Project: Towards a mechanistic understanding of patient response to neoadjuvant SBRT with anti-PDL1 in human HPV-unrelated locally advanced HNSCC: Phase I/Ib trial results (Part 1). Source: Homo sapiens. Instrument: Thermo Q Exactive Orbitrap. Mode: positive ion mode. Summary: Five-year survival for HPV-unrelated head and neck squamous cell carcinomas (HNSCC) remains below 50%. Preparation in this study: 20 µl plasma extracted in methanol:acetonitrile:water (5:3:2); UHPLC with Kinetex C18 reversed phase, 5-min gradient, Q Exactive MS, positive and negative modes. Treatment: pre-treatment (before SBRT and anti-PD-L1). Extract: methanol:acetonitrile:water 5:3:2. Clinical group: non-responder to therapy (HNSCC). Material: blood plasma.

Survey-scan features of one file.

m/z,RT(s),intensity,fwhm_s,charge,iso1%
158.117,39,1.7e6,1,-,-
102.067,39,1.7e6,3,-,-
123.044,39,1.6e6,1,1,10
175.108,39,1.5e6,1,-,-
191.017,39,1.5e6,1,-,-
142.086,39,1.5e6,1,-,-
226.045,39,1.5e6,1,-,-
74.097,39,1.4e6,5,-,-
248.976,39,1.3e6,1,-,-
163.053,39,1.2e6,1,-,-
84.081,39,1.2e6,2,-,-
267.058,39,1.2e6,1,-,-
710.077,39,1.2e6,1,-,-
193.097,39,1.1e6,1,-,-
188.128,39,1.1e6,1,-,-
462.175,39,1.1e6,1,-,-
84.045,39,1.0e6,13,-,-
172.133,39,9.9e5,1,-,-
241.154,39,9.4e5,1,-,-
709.934,39,9.1e5,1,-,-
139.050,39,9.0e5,1,-,-
85.029,39,9.0e5,1,-,-
286.932,39,8.7e5,1,-,-
828.088,39,7.4e5,1,-,-
197.089,39,6.3e5,1,-,-
272.955,39,6.3e5,1,-,-
119.049,39,6.2e5,1,-,-
192.069,39,6.1e5,1,-,-
827.921,39,6.1e5,1,3,109
248.149,39,6.0e5,1,-,-
234.981,39,5.8e5,2,-,-
247.042,39,5.7e5,1,-,-
176.128,39,5.7e5,1,-,-
155.043,39,5.6e5,3,-,-
110.060,39,5.5e5,9,-,-
194.117,39,5.1e5,1,-,-
119.084,39,5.1e5,1,-,-
621.318,39,4.9e5,1,-,-
159.028,39,4.7e5,1,-,-
121.040,39,4.4e5,1,-,-
